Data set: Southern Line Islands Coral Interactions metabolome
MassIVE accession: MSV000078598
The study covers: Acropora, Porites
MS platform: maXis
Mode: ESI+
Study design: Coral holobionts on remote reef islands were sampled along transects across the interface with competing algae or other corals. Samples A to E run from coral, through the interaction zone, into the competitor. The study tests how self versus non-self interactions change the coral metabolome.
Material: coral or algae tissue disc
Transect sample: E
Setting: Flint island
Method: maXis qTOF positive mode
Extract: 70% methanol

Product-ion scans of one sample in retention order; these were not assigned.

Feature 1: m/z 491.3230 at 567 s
Peak m/z | Abundance
---: | ---:
109.104 | 19
153.047 | 20
172.090 | 18
205.118 | 16
219.128 | 16
223.094 | 17
240.905 | 17
250.256 | 16
251.129 | 15
254.280 | 16
263.161 | 34
279.160 | 23
281.146 | 18
295.139 | 17
306.169 | 16
333.202 | 18
379.210 | 54
380.214 | 20
430.322 | 16
434.403 | 16
455.253 | 23
471.298 | 18
488.281 | 18
489.271 | 30
489.316 | 40
489.347 | 23
489.392 | 25
491.330 | 100

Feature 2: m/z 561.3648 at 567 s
Peak m/z | Abundance
---: | ---:
147.117 | 26
216.115 | 27
237.111 | 100
238.112 | 45
239.206 | 26
279.230 | 24
284.293 | 46
285.295 | 48
291.219 | 26
334.275 | 30
389.261 | 37
391.239 | 31
447.207 | 25
449.259 | 44
450.254 | 32
450.306 | 28
477.322 | 26
491.329 | 36
492.354 | 26
501.374 | 32
501.423 | 30
504.373 | 34
558.358 | 28
558.432 | 27
559.375 | 40
559.427 | 62
559.466 | 33
559.484 | 33

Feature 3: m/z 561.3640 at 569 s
Peak m/z | Abundance
---: | ---:
177.084 | 26
177.142 | 26
223.195 | 38
226.955 | 27
237.113 | 27
239.237 | 28
253.205 | 28
289.189 | 26
290.127 | 35
291.159 | 30
294.176 | 26
318.185 | 27
321.246 | 31
363.213 | 28
400.152 | 30
417.374 | 27
441.388 | 27
449.254 | 41
461.364 | 27
491.343 | 29
501.347 | 30
515.403 | 31
545.397 | 29
558.445 | 45
558.494 | 43
559.324 | 31
559.451 | 100
559.789 | 36

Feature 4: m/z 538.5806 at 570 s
Peak m/z | Abundance
---: | ---:
95.085 | 19
108.090 | 24
109.096 | 19
138.095 | 20
150.116 | 20
253.139 | 19
256.260 | 27
270.322 | 22
271.260 | 64
282.275 | 22
282.316 | 70
283.311 | 25
284.296 | 30
291.159 | 21
346.151 | 19
358.254 | 25
363.297 | 19
473.087 | 19
492.559 | 21
497.318 | 19
499.797 | 21
520.575 | 30
521.579 | 37
535.260 | 19
535.354 | 23
535.579 | 19
536.484 | 21
536.608 | 100

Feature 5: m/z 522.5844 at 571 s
Peak m/z | Abundance
---: | ---:
123.042 | 60
137.060 | 37
139.136 | 38
142.939 | 51
179.108 | 41
193.092 | 42
226.253 | 37
232.142 | 41
236.168 | 32
250.141 | 100
254.283 | 32
273.029 | 35
279.137 | 54
296.145 | 62
301.102 | 38
306.325 | 32
319.219 | 35
343.129 | 42
351.228 | 32
368.222 | 37
391.259 | 42
392.977 | 32
409.253 | 34
461.283 | 33
466.525 | 37
481.239 | 52
502.828 | 34
520.409 | 55

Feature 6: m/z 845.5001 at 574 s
Peak m/z | Abundance
---: | ---:
172.121 | 6
203.075 | 6
218.915 | 6
226.948 | 9
228.182 | 7
229.160 | 6
231.096 | 7
243.935 | 6
255.153 | 7
272.308 | 6
277.135 | 6
281.055 | 6
317.141 | 8
359.285 | 7
376.305 | 6
381.178 | 6
390.208 | 6
437.174 | 8
452.525 | 13
487.413 | 9
510.556 | 16
543.296 | 15
544.293 | 6
591.374 | 7
665.471 | 6
842.580 | 8
843.535 | 11
845.512 | 100

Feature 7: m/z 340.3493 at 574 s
Peak m/z | Abundance
---: | ---:
107.086 | 39
111.079 | 49
113.058 | 55
115.097 | 49
116.109 | 51
121.103 | 51
125.096 | 53
137.100 | 49
142.157 | 43
149.133 | 90
152.080 | 48
158.151 | 53
167.141 | 52
170.157 | 37
177.163 | 52
179.102 | 37
183.112 | 37
195.096 | 42
198.113 | 47
225.141 | 40
237.150 | 52
240.228 | 58
270.318 | 40
280.118 | 42
294.308 | 42
328.160 | 41
338.293 | 53
338.345 | 100

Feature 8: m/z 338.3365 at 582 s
Peak m/z | Abundance
---: | ---:
100.074 | 31
109.102 | 35
109.116 | 29
114.091 | 41
115.073 | 26
119.085 | 32
121.100 | 24
122.106 | 22
123.117 | 46
125.131 | 25
128.105 | 22
130.966 | 29
136.121 | 23
138.132 | 22
140.078 | 27
145.088 | 25
149.133 | 25
163.110 | 26
163.149 | 27
191.105 | 28
205.081 | 23
224.128 | 24
237.100 | 29
261.142 | 33
276.154 | 32
279.109 | 22
321.162 | 27
338.341 | 100

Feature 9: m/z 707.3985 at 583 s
Peak m/z | Abundance
---: | ---:
122.106 | 24
123.091 | 22
130.157 | 26
151.095 | 23
157.124 | 29
224.982 | 22
234.131 | 28
241.049 | 23
242.287 | 22
269.104 | 23
279.081 | 69
286.310 | 25
362.943 | 24
408.322 | 23
409.236 | 24
409.743 | 24
423.184 | 22
437.303 | 24
451.264 | 25
466.539 | 51
480.326 | 25
505.253 | 25
561.800 | 30
596.364 | 33
630.424 | 23
703.458 | 23
704.460 | 100
705.455 | 74

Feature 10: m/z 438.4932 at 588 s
Peak m/z | Abundance
---: | ---:
107.016 | 71
109.104 | 59
113.056 | 80
121.099 | 70
123.122 | 80
128.956 | 84
139.145 | 79
145.065 | 61
158.968 | 62
167.100 | 73
201.170 | 66
214.253 | 64
215.259 | 77
237.111 | 75
251.097 | 71
254.288 | 100
293.193 | 68
300.008 | 70
305.170 | 73
315.170 | 70
320.204 | 70
323.221 | 64
333.202 | 62
371.177 | 59
377.241 | 71
377.306 | 89
390.307 | 89
420.719 | 71

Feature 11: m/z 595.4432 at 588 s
Peak m/z | Abundance
---: | ---:
56.906 | 8
158.968 | 6
190.123 | 8
192.135 | 11
220.105 | 7
225.079 | 16
234.180 | 8
253.893 | 6
255.319 | 7
262.108 | 27
264.122 | 67
265.125 | 14
311.185 | 7
313.209 | 8
322.234 | 7
332.120 | 9
355.065 | 10
373.242 | 7
393.218 | 7
402.280 | 7
430.334 | 7
488.290 | 14
511.397 | 6
587.271 | 7
592.431 | 10
593.369 | 6
593.455 | 7
595.452 | 100

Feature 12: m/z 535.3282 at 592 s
Peak m/z | Abundance
---: | ---:
123.043 | 31
124.010 | 19
141.094 | 23
151.147 | 22
163.121 | 30
179.065 | 21
201.162 | 24
221.145 | 20
247.172 | 22
249.183 | 20
252.272 | 26
284.291 | 34
286.307 | 28
347.170 | 24
351.101 | 20
363.175 | 28
381.233 | 20
422.251 | 20
445.359 | 22
471.387 | 21
473.345 | 29
492.548 | 100
493.546 | 33
495.263 | 32
532.378 | 22
533.320 | 42
533.382 | 23
533.553 | 23

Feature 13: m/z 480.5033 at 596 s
Peak m/z | Abundance
---: | ---:
109.106 | 27
134.104 | 25
135.118 | 26
179.105 | 26
180.151 | 28
183.129 | 31
202.086 | 30
212.235 | 26
226.253 | 27
228.233 | 54
230.251 | 47
242.285 | 44
254.285 | 97
256.262 | 99
258.278 | 41
273.144 | 29
282.320 | 53
287.040 | 27
293.149 | 30
336.856 | 30
371.177 | 25
449.057 | 29
464.521 | 57
465.382 | 26
465.554 | 29
477.291 | 26
478.309 | 40
478.534 | 100

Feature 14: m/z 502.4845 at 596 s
Peak m/z | Abundance
---: | ---:
109.101 | 64
129.074 | 62
135.120 | 64
137.096 | 63
161.971 | 62
167.108 | 70
184.886 | 100
193.089 | 60
206.176 | 62
217.125 | 59
222.114 | 66
231.126 | 62
233.809 | 58
237.141 | 93
241.155 | 60
252.879 | 63
293.145 | 59
311.109 | 64
333.200 | 71
363.164 | 59
375.282 | 63
417.321 | 85
439.341 | 64
439.400 | 62
443.310 | 64
475.345 | 62
499.338 | 75
499.454 | 60

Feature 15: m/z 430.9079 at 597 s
Peak m/z | Abundance
---: | ---:
126.050 | 26
133.086 | 27
149.020 | 39
158.962 | 34
181.086 | 31
193.085 | 35
207.096 | 35
215.132 | 29
217.102 | 31
219.133 | 27
226.950 | 100
277.144 | 35
283.227 | 29
299.000 | 27
305.008 | 33
317.169 | 37
333.201 | 40
333.226 | 27
361.245 | 36
363.259 | 32
373.292 | 31
375.255 | 30
375.301 | 36
385.186 | 31
415.280 | 33
429.274 | 33
429.309 | 67
429.371 | 30

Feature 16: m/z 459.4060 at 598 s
Peak m/z | Abundance
---: | ---:
109.108 | 38
117.052 | 36
117.089 | 30
121.114 | 39
139.036 | 34
191.074 | 44
233.090 | 30
237.110 | 43
263.154 | 36
271.133 | 30
286.226 | 31
304.189 | 36
340.176 | 31
345.180 | 33
357.694 | 38
363.177 | 34
365.864 | 31
371.242 | 37
373.343 | 39
389.252 | 35
393.204 | 30
399.238 | 34
399.286 | 45
403.215 | 31
403.325 | 31
457.295 | 58
457.358 | 53
457.403 | 100

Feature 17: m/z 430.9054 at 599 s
Peak m/z | Abundance
---: | ---:
97.062 | 28
158.965 | 100
161.070 | 41
165.050 | 41
167.068 | 26
207.113 | 32
209.117 | 33
218.082 | 33
226.952 | 74
227.031 | 47
247.131 | 34
247.163 | 28
260.021 | 34
283.090 | 36
305.137 | 32
317.204 | 41
319.214 | 33
355.176 | 30
371.301 | 26
373.195 | 30
373.228 | 36
378.175 | 36
389.267 | 33
389.299 | 29
413.251 | 31
428.308 | 33
429.296 | 54
429.332 | 38

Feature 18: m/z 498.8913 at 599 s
Peak m/z | Abundance
---: | ---:
57.072 | 11
117.093 | 9
156.137 | 15
158.963 | 19
181.047 | 17
201.065 | 10
226.951 | 100
232.125 | 10
233.178 | 13
245.080 | 11
254.869 | 9
258.281 | 13
317.105 | 10
335.220 | 11
345.232 | 10
384.227 | 10
387.291 | 9
389.228 | 9
401.373 | 11
421.031 | 9
431.324 | 9
455.306 | 17
486.267 | 10
495.566 | 15
496.346 | 40
496.564 | 13
497.312 | 20
497.356 | 21

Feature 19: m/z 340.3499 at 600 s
Peak m/z | Abundance
---: | ---:
100.078 | 35
102.096 | 39
103.094 | 36
109.069 | 39
110.102 | 28
114.091 | 27
116.107 | 100
121.101 | 27
130.122 | 27
131.127 | 33
135.002 | 25
144.134 | 25
148.936 | 29
157.142 | 30
186.185 | 32
205.080 | 34
214.128 | 34
224.103 | 35
228.234 | 27
242.248 | 26
256.263 | 27
259.243 | 36
298.314 | 28
309.098 | 27
312.111 | 36
323.190 | 39
337.676 | 29
338.346 | 41

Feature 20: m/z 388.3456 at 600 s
Peak m/z | Abundance
---: | ---:
109.065 | 71
117.959 | 77
121.064 | 73
133.085 | 70
135.051 | 84
148.125 | 96
149.023 | 80
149.098 | 82
157.089 | 70
170.914 | 88
177.092 | 71
192.125 | 100
194.097 | 70
194.120 | 79
219.096 | 79
258.209 | 91
261.105 | 93
261.195 | 89
269.188 | 100
292.209 | 84
304.218 | 82
323.197 | 86
329.251 | 91
331.258 | 77
345.220 | 71
346.233 | 86
386.199 | 71
386.290 | 80

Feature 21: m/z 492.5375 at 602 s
Peak m/z | Abundance
---: | ---:
91.058 | 53
123.041 | 91
153.098 | 76
163.149 | 58
179.071 | 47
193.100 | 76
235.135 | 53
242.280 | 83
264.159 | 53
270.321 | 73
272.318 | 49
290.785 | 51
334.126 | 48
357.144 | 55
379.262 | 55
392.149 | 46
427.314 | 47
431.310 | 49
431.376 | 54
433.293 | 58
434.341 | 48
450.341 | 47
454.336 | 52
471.145 | 63
489.307 | 56
489.390 | 55
490.321 | 98
490.544 | 100

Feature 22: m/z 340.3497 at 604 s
Peak m/z | Abundance
---: | ---:
99.081 | 68
102.092 | 100
107.084 | 89
120.139 | 11
121.073 | 86
121.140 | 32
131.074 | 75
137.131 | 80
141.129 | 80
144.873 | 11
155.142 | 48
158.151 | 73
164.129 | 39
179.102 | 52
214.212 | 84
215.057 | 73
240.229 | 93
242.253 | 75
253.170 | 89
256.172 | 59
270.277 | 64
297.153 | 66
306.308 | 20
314.182 | 48
322.163 | 75
324.267 | 34
338.253 | 66
338.656 | 18

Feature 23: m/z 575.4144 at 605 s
Peak m/z | Abundance
---: | ---:
107.107 | 44
111.044 | 43
137.056 | 38
158.963 | 41
179.105 | 33
200.962 | 36
209.110 | 34
235.908 | 40
249.148 | 48
249.208 | 40
253.148 | 43
277.178 | 35
294.288 | 41
295.186 | 90
295.262 | 33
347.177 | 35
373.235 | 57
374.828 | 35
379.195 | 37
459.428 | 34
465.262 | 38
517.372 | 34
519.209 | 35
519.404 | 33
520.573 | 35
572.466 | 52
573.407 | 83
573.473 | 100

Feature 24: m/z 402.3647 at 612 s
Peak m/z | Abundance
---: | ---:
105.077 | 25
107.084 | 20
111.006 | 25
123.043 | 27
127.112 | 24
132.026 | 30
132.080 | 25
150.091 | 100
151.097 | 25
193.122 | 24
197.111 | 26
198.994 | 24
220.976 | 23
223.096 | 25
283.256 | 25
290.116 | 20
302.152 | 25
304.235 | 27
315.195 | 21
318.216 | 23
331.127 | 20
331.201 | 35
335.177 | 20
343.183 | 24
343.257 | 39
345.203 | 20
373.226 | 23
400.362 | 22

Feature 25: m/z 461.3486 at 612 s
Peak m/z | Abundance
---: | ---:
99.024 | 48
122.095 | 54
149.093 | 57
153.014 | 51
165.091 | 47
226.944 | 48
229.112 | 47
265.104 | 56
277.188 | 48
293.135 | 49
313.152 | 59
323.147 | 59
345.188 | 52
351.171 | 47
373.330 | 61
388.232 | 48
391.211 | 49
401.111 | 58
401.308 | 83
401.346 | 49
403.232 | 89
403.331 | 49
420.343 | 52
459.232 | 69
459.300 | 87
459.340 | 99
459.415 | 98
461.347 | 100

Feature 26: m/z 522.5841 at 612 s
Peak m/z | Abundance
---: | ---:
107.047 | 42
113.132 | 40
157.154 | 42
221.112 | 48
235.104 | 47
239.193 | 46
255.096 | 50
270.317 | 41
279.157 | 63
282.313 | 65
293.138 | 44
306.203 | 42
376.247 | 41
384.883 | 44
469.508 | 41
480.514 | 51
480.558 | 45
481.243 | 58
482.247 | 52
483.359 | 42
487.449 | 45
507.524 | 43
519.352 | 82
519.560 | 100
520.339 | 69
520.371 | 41
520.407 | 55
520.553 | 65

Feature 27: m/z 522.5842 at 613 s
Peak m/z | Abundance
---: | ---:
109.104 | 50
153.158 | 50
156.184 | 46
169.118 | 62
174.889 | 46
236.204 | 53
251.166 | 48
254.286 | 60
261.107 | 64
265.133 | 54
267.079 | 50
275.167 | 56
277.138 | 46
277.178 | 49
296.148 | 50
299.190 | 46
351.223 | 46
428.375 | 46
449.246 | 53
461.307 | 47
480.506 | 51
481.516 | 52
483.336 | 76
487.461 | 47
505.508 | 88
519.570 | 100
520.336 | 75
520.548 | 93

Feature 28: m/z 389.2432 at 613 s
Peak m/z | Abundance
---: | ---:
119.083 | 41
123.056 | 55
123.080 | 55
132.983 | 52
138.050 | 53
184.891 | 44
189.061 | 56
191.138 | 45
206.118 | 41
215.034 | 50
255.163 | 62
261.149 | 43
277.146 | 47
278.143 | 44
279.127 | 49
287.147 | 45
289.114 | 48
295.186 | 39
300.193 | 66
301.094 | 44
303.232 | 39
317.747 | 40
331.145 | 40
331.261 | 45
341.189 | 41
372.281 | 39
373.227 | 52
387.229 | 100

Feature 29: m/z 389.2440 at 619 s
Peak m/z | Abundance
---: | ---:
105.039 | 62
121.101 | 39
124.050 | 43
145.101 | 57
174.098 | 41
193.081 | 41
205.085 | 41
209.049 | 39
218.210 | 39
241.152 | 62
248.135 | 50
261.143 | 48
273.134 | 54
283.128 | 52
287.144 | 48
288.124 | 43
302.125 | 46
313.206 | 48
331.203 | 100
341.188 | 43
347.248 | 45
355.137 | 44
357.177 | 54
371.185 | 61
381.972 | 51
387.213 | 73
387.259 | 63
387.291 | 49

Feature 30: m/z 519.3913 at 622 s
Peak m/z | Abundance
---: | ---:
112.078 | 24
127.112 | 26
196.174 | 28
221.079 | 24
221.118 | 24
251.088 | 24
268.305 | 39
270.278 | 24
270.327 | 24
293.146 | 25
305.247 | 28
319.262 | 25
344.978 | 24
419.190 | 26
426.105 | 36
457.403 | 24
477.363 | 37
489.796 | 24
516.252 | 26
516.451 | 34
516.561 | 36
517.216 | 30
517.285 | 44
517.304 | 34
517.338 | 33
517.385 | 100
517.457 | 47
517.551 | 41

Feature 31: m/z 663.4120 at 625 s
Peak m/z | Abundance
---: | ---:
107.086 | 41
108.058 | 37
165.089 | 35
191.067 | 37
226.957 | 45
259.091 | 32
270.986 | 35
277.102 | 35
280.261 | 44
309.282 | 48
317.244 | 33
323.199 | 34
331.072 | 35
331.214 | 81
393.261 | 34
397.071 | 33
437.270 | 34
473.220 | 38
582.558 | 33
601.571 | 35
619.463 | 36
630.404 | 32
644.419 | 36
659.574 | 72
660.422 | 34
660.529 | 32
661.456 | 100
661.533 | 36

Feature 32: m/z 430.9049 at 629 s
Peak m/z | Abundance
---: | ---:
90.978 | 17
102.128 | 15
121.919 | 18
145.065 | 17
158.963 | 100
192.117 | 20
200.192 | 19
203.106 | 19
205.116 | 20
226.951 | 28
227.059 | 15
317.191 | 17
333.922 | 20
339.202 | 17
346.273 | 17
355.197 | 15
359.229 | 20
361.152 | 15
361.266 | 17
363.163 | 20
373.269 | 16
373.300 | 17
375.333 | 18
395.257 | 15
410.381 | 20
413.265 | 15
428.334 | 25
429.295 | 23

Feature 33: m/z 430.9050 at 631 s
Peak m/z | Abundance
---: | ---:
90.980 | 26
110.104 | 33
149.062 | 23
158.966 | 100
162.993 | 25
179.068 | 24
180.071 | 30
209.115 | 24
225.165 | 27
226.957 | 42
243.069 | 27
279.127 | 35
295.176 | 31
305.163 | 29
305.998 | 34
306.186 | 30
311.288 | 22
331.232 | 26
333.246 | 24
335.214 | 30
359.250 | 33
363.243 | 33
375.214 | 40
375.280 | 29
413.188 | 27
428.746 | 23
429.297 | 33
429.327 | 48

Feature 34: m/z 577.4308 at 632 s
Peak m/z | Abundance
---: | ---:
121.094 | 24
137.058 | 23
191.177 | 28
226.956 | 27
233.015 | 34
267.081 | 23
269.170 | 43
271.143 | 25
277.160 | 28
281.105 | 23
282.316 | 31
286.308 | 30
295.183 | 35
303.242 | 30
371.237 | 30
413.353 | 25
433.399 | 28
475.248 | 28
495.573 | 27
515.416 | 28
516.401 | 25
520.603 | 26
535.407 | 23
536.246 | 23
559.467 | 26
574.529 | 31
575.329 | 33
575.435 | 100

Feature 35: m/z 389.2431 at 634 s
Peak m/z | Abundance
---: | ---:
86.093 | 47
97.102 | 40
107.968 | 40
140.954 | 45
177.052 | 41
188.973 | 42
200.110 | 46
210.083 | 53
235.101 | 42
243.159 | 42
245.056 | 44
252.761 | 46
252.999 | 53
253.097 | 44
272.206 | 42
293.206 | 44
295.149 | 44
319.222 | 49
321.184 | 54
329.175 | 45
329.239 | 48
333.210 | 65
341.206 | 51
345.236 | 55
369.215 | 48
371.214 | 52
387.222 | 100
387.264 | 44

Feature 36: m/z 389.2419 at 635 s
Peak m/z | Abundance
---: | ---:
106.948 | 38
107.091 | 50
121.979 | 51
124.087 | 40
125.094 | 40
136.082 | 36
149.025 | 39
163.067 | 44
178.145 | 55
179.073 | 48
184.975 | 50
192.075 | 48
193.095 | 37
193.939 | 43
205.122 | 39
213.106 | 42
242.207 | 41
245.128 | 40
275.131 | 52
275.170 | 38
303.229 | 40
310.169 | 39
329.210 | 47
331.193 | 66
333.166 | 83
372.197 | 60
373.281 | 45
387.230 | 100

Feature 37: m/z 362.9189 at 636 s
Peak m/z | Abundance
---: | ---:
90.977 | 22
123.039 | 17
158.963 | 56
159.966 | 17
166.088 | 22
187.156 | 16
191.109 | 16
194.089 | 16
207.106 | 17
226.954 | 36
227.093 | 16
227.951 | 18
229.849 | 15
233.116 | 19
249.177 | 15
272.934 | 16
273.075 | 16
275.192 | 17
276.166 | 16
277.139 | 17
294.186 | 17
301.137 | 17
301.182 | 18
303.199 | 30
305.139 | 17
360.945 | 16
361.223 | 93
361.271 | 100

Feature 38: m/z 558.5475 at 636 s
Peak m/z | Abundance
---: | ---:
117.089 | 40
128.957 | 41
169.048 | 70
189.165 | 48
191.180 | 41
200.954 | 43
205.160 | 50
215.119 | 49
216.922 | 70
226.948 | 67
270.974 | 43
279.197 | 41
317.206 | 41
359.181 | 44
385.251 | 42
386.236 | 42
416.383 | 45
430.344 | 45
489.246 | 55
493.381 | 100
506.405 | 43
514.373 | 43
518.417 | 43
524.649 | 42
525.344 | 61
555.885 | 49
556.869 | 42
558.553 | 94

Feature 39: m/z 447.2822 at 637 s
Peak m/z | Abundance
---: | ---:
137.057 | 45
151.039 | 49
158.968 | 40
207.100 | 45
219.143 | 48
241.044 | 44
248.838 | 44
275.154 | 44
290.111 | 45
293.149 | 42
305.219 | 47
307.194 | 46
331.193 | 54
333.203 | 71
350.237 | 48
350.282 | 54
357.196 | 47
382.198 | 42
384.240 | 44
384.306 | 53
385.204 | 43
387.211 | 46
389.223 | 53
444.346 | 70
445.247 | 51
445.276 | 100
445.327 | 88
445.364 | 63

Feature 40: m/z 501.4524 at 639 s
Peak m/z | Abundance
---: | ---:
152.070 | 25
157.141 | 21
158.966 | 100
172.113 | 22
180.070 | 22
191.100 | 26
205.153 | 23
226.951 | 46
227.961 | 22
235.122 | 21
257.735 | 24
297.159 | 21
346.343 | 21
377.329 | 22
418.398 | 24
433.266 | 22
433.387 | 25
434.236 | 22
437.240 | 27
445.371 | 25
485.373 | 22
498.577 | 22
498.791 | 22
499.262 | 49
499.372 | 42
499.443 | 41
499.510 | 25
499.796 | 23

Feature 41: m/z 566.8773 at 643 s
Peak m/z | Abundance
---: | ---:
123.038 | 13
123.120 | 8
124.083 | 8
155.070 | 9
158.964 | 36
225.123 | 8
226.953 | 100
227.952 | 8
282.321 | 14
284.325 | 10
300.221 | 10
317.209 | 8
331.203 | 8
354.323 | 10
405.344 | 11
448.301 | 8
498.409 | 9
501.469 | 11
510.564 | 15
540.790 | 9
563.374 | 34
563.836 | 10
564.330 | 11
564.373 | 22
565.292 | 8
565.334 | 12
565.349 | 23
565.366 | 13

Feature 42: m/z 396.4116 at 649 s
Peak m/z | Abundance
---: | ---:
95.086 | 9
105.071 | 8
107.087 | 11
112.112 | 8
116.109 | 9
122.924 | 8
127.108 | 10
134.062 | 11
137.128 | 10
145.106 | 9
154.156 | 8
172.170 | 100
173.171 | 14
174.130 | 9
174.177 | 9
179.988 | 8
186.189 | 14
209.078 | 10
244.004 | 9
252.291 | 8
273.262 | 10
280.302 | 8
281.189 | 9
295.327 | 8
309.175 | 8
336.221 | 8
357.158 | 8
394.415 | 17

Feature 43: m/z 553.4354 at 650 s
Peak m/z | Abundance
---: | ---:
109.065 | 29
127.113 | 17
130.165 | 14
133.090 | 16
137.066 | 14
137.129 | 13
153.055 | 15
181.052 | 100
182.054 | 28
199.063 | 51
226.962 | 14
231.052 | 15
240.261 | 15
254.288 | 33
255.295 | 13
268.331 | 14
282.318 | 37
293.157 | 14
307.264 | 14
506.559 | 14
509.592 | 17
518.577 | 13
550.582 | 31
550.630 | 34
551.358 | 63
551.605 | 23
551.646 | 14
551.861 | 14

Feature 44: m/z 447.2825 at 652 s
Peak m/z | Abundance
---: | ---:
134.034 | 28
180.985 | 22
221.109 | 30
235.128 | 30
245.037 | 25
267.114 | 31
273.136 | 27
293.158 | 28
299.177 | 22
303.177 | 33
309.121 | 33
322.241 | 26
333.209 | 22
334.274 | 25
335.174 | 23
345.189 | 44
355.222 | 22
375.383 | 25
385.300 | 22
387.249 | 24
387.276 | 21
387.326 | 21
399.219 | 29
411.308 | 34
432.260 | 30
432.409 | 37
445.236 | 28
445.280 | 100

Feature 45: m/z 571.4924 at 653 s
Peak m/z | Abundance
---: | ---:
109.064 | 20
181.050 | 57
199.070 | 32
207.211 | 24
224.096 | 22
246.147 | 20
251.119 | 23
263.125 | 23
281.135 | 28
335.247 | 20
351.182 | 28
389.233 | 25
417.227 | 20
417.389 | 21
445.322 | 24
448.845 | 24
461.247 | 22
462.282 | 21
463.311 | 63
463.455 | 22
471.386 | 26
511.383 | 20
535.429 | 22
558.305 | 22
558.521 | 20
569.436 | 22
569.497 | 100
569.873 | 26

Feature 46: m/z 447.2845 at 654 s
Peak m/z | Abundance
---: | ---:
111.084 | 50
123.048 | 59
149.057 | 49
154.065 | 51
191.072 | 48
235.095 | 51
235.142 | 43
254.724 | 45
258.186 | 50
277.138 | 45
277.181 | 49
305.246 | 55
307.147 | 43
319.261 | 50
345.166 | 47
347.151 | 45
347.210 | 59
350.131 | 43
359.294 | 48
373.273 | 49
376.286 | 49
387.249 | 68
389.202 | 44
399.235 | 83
419.274 | 44
429.249 | 44
445.275 | 73
445.358 | 100

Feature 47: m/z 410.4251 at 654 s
Peak m/z | Abundance
---: | ---:
110.096 | 93
123.045 | 64
135.120 | 57
141.091 | 53
147.114 | 64
155.085 | 41
158.153 | 100
161.133 | 60
186.184 | 39
194.083 | 36
214.127 | 79
228.026 | 67
235.128 | 61
238.857 | 41
244.171 | 59
247.163 | 46
251.122 | 60
263.159 | 63
293.165 | 60
317.169 | 37
340.364 | 39
347.303 | 61
367.199 | 53
371.164 | 44
391.238 | 39
394.438 | 46
408.274 | 40
408.334 | 53

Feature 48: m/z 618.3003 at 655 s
Peak m/z | Abundance
---: | ---:
121.081 | 6
123.122 | 7
136.114 | 6
193.083 | 11
226.961 | 7
229.148 | 6
315.056 | 38
316.061 | 11
317.054 | 12
333.065 | 61
333.121 | 6
335.067 | 11
410.186 | 6
415.365 | 7
419.201 | 6
521.222 | 100
522.225 | 24
523.221 | 60
524.225 | 15
574.581 | 6
577.288 | 6
579.291 | 10
582.375 | 6
583.168 | 7
615.454 | 8
615.528 | 6
615.556 | 14
616.531 | 17

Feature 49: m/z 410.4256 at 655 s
Peak m/z | Abundance
---: | ---:
91.060 | 68
109.102 | 76
111.082 | 80
123.040 | 80
130.159 | 75
137.021 | 63
140.149 | 81
149.134 | 66
151.137 | 98
158.152 | 73
158.193 | 63
173.127 | 63
181.081 | 68
185.110 | 66
193.086 | 64
201.111 | 63
205.127 | 75
207.088 | 75
209.083 | 71
223.093 | 64
270.285 | 64
272.131 | 71
275.160 | 100
284.297 | 80
300.272 | 59
323.160 | 76
325.174 | 66
389.178 | 59

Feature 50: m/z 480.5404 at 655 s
Peak m/z | Abundance
---: | ---:
116.060 | 63
125.093 | 48
125.131 | 54
139.077 | 64
145.124 | 53
151.146 | 48
180.073 | 49
203.179 | 54
217.123 | 64
228.233 | 58
228.263 | 48
245.118 | 49
249.154 | 57
254.284 | 100
258.279 | 63
279.106 | 48
279.156 | 55
284.304 | 60
363.201 | 48
367.210 | 59
392.325 | 51
393.865 | 53
409.703 | 51
426.794 | 53
461.332 | 65
463.459 | 49
478.276 | 89
478.366 | 67

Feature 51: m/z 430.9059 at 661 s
Peak m/z | Abundance
---: | ---:
90.977 | 36
111.082 | 30
121.064 | 23
139.075 | 24
158.966 | 100
159.972 | 22
163.144 | 26
165.097 | 27
181.125 | 25
204.997 | 23
226.952 | 28
237.111 | 27
258.125 | 22
263.145 | 22
277.185 | 26
282.860 | 24
302.187 | 27
305.128 | 28
319.102 | 23
346.262 | 26
361.270 | 23
371.220 | 28
371.353 | 29
375.324 | 26
397.231 | 26
429.265 | 28
429.334 | 39
429.369 | 23
